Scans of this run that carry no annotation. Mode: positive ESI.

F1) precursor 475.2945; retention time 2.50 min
• 55.064 6%
• 57.080 100%
• 58.082 9%
• 77.051 29%
• 91.071 22%
• 95.065 6%
• 105.088 6%
• 147.141 11%
• 152.087 9%
• 153.094 10%
• 175.048 13%
• 215.062 7%
• 233.074 6%
• 251.085 16%

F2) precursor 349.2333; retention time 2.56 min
• 77.007 81%
• 91.017 39%
• 106.028 55%
• 118.016 100%
• 119.020 70%
• 123.027 32%
• 132.022 25%
• 165.992 33%
• 167.004 39%
• 169.018 28%
• 195.007 72%
• 196.020 26%
• 207.077 27%
• 224.037 46%

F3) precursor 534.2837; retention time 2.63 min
• 55.012 4%
• 55.048 11%
• 57.026 4%
• 69.027 12%
• 79.045 5%
• 85.021 4%
• 91.044 8%
• 93.060 18%
• 103.042 7%
• 105.059 100%
• 106.061 14%
• 119.034 13%
• 121.049 5%
• 167.044 4%

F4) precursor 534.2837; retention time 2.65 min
• 55.016 5%
• 65.037 6%
• 69.032 13%
• 77.038 20%
• 79.053 16%
• 81.034 4%
• 83.048 11%
• 85.027 5%
• 91.052 7%
• 93.069 19%
• 105.069 100%
• 106.072 9%
• 118.061 6%
• 119.046 10%

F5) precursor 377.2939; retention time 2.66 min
• 116.048 24%
• 143.060 48%
• 178.072 19%
• 180.080 19%
• 203.071 17%
• 204.080 100%
• 205.086 62%
• 206.080 17%
• 207.089 36%
• 208.099 43%
• 209.101 17%
• 219.089 22%
• 221.104 76%
• 222.108 16%

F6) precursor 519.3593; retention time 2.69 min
• 117.055 9%
• 118.064 34%
• 130.063 11%
• 131.072 9%
• 132.080 86%
• 133.081 15%
• 134.095 13%
• 144.079 22%
• 145.086 19%
• 158.095 30%
• 159.103 30%
• 160.104 6%
• 174.127 100%
• 175.129 17%

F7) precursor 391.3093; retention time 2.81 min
• 116.050 29%
• 128.047 19%
• 143.059 41%
• 156.077 16%
• 193.087 16%
• 194.093 24%
• 204.079 100%
• 205.084 59%
• 206.089 22%
• 207.088 27%
• 208.096 71%
• 220.094 16%
• 221.105 83%
• 222.108 17%

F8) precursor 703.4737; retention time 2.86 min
• 55.054 100%
• 67.052 33%
• 93.066 52%
• 97.103 43%
• 109.097 34%
• 110.104 41%
• 133.093 66%
• 144.087 34%
• 149.092 60%
• 161.133 32%
• 170.090 29%
• 174.123 38%
• 335.212 41%
• 504.277 32%

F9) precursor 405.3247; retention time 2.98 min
• 91.053 15%
• 143.062 17%
• 177.067 17%
• 193.083 16%
• 194.092 18%
• 204.079 100%
• 205.084 31%
• 206.090 27%
• 207.088 29%
• 208.099 61%
• 209.105 20%
• 219.087 15%
• 221.105 94%
• 222.109 15%

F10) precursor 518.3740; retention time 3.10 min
• 57.069 100%
• 69.065 4%
• 91.055 9%
• 119.081 3%
• 147.113 6%
• 153.071 4%
• 155.024 12%
• 159.116 3%
• 173.033 15%
• 235.130 4%
• 249.063 50%
• 250.068 7%
• 251.070 4%
• 275.148 4%

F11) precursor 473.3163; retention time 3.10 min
• 57.070 100%
• 58.072 10%
• 59.990 11%
• 77.037 29%
• 78.041 6%
• 91.053 13%
• 107.085 6%
• 117.068 4%
• 119.086 4%
• 131.077 5%
• 147.113 5%
• 155.023 35%
• 173.031 9%
• 249.066 7%

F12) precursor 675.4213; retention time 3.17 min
• 55.052 83%
• 61.026 39%
• 105.050 33%
• 105.065 34%
• 133.099 32%
• 134.101 70%
• 137.015 52%
• 144.079 44%
• 146.096 52%
• 159.101 53%
• 174.129 100%
• 198.130 29%
• 247.118 52%
• 537.234 29%

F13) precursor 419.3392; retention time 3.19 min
• 105.056 23%
• 106.065 16%
• 116.047 17%
• 117.058 14%
• 143.059 36%
• 193.083 14%
• 204.078 44%
• 205.085 39%
• 206.094 23%
• 207.092 30%
• 208.096 58%
• 209.100 15%
• 220.097 15%
• 221.104 100%

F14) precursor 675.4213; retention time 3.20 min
• 57.032 60%
• 69.032 24%
• 85.026 49%
• 107.084 100%
• 121.066 53%
• 132.076 67%
• 140.139 30%
• 170.085 38%
• 174.126 97%
• 198.125 80%
• 221.106 50%
• 239.106 22%
• 295.176 22%
• 510.268 29%

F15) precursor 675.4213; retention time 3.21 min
• 55.056 47%
• 56.056 15%
• 67.052 14%
• 69.030 23%
• 81.065 16%
• 106.070 18%
• 133.079 19%
• 146.062 26%
• 172.113 20%
• 174.125 100%
• 291.189 13%
• 381.178 17%
• 476.292 27%
• 643.451 12%

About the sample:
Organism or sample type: Antarctic bacteria
Acquired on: Agilent QTOF
Study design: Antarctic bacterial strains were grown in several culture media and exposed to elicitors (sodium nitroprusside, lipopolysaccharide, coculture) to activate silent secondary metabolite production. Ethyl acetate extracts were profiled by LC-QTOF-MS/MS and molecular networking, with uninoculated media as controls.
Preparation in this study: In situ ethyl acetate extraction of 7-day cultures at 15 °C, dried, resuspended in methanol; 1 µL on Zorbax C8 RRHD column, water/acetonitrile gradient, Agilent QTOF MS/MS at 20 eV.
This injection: medium: CGA
Title: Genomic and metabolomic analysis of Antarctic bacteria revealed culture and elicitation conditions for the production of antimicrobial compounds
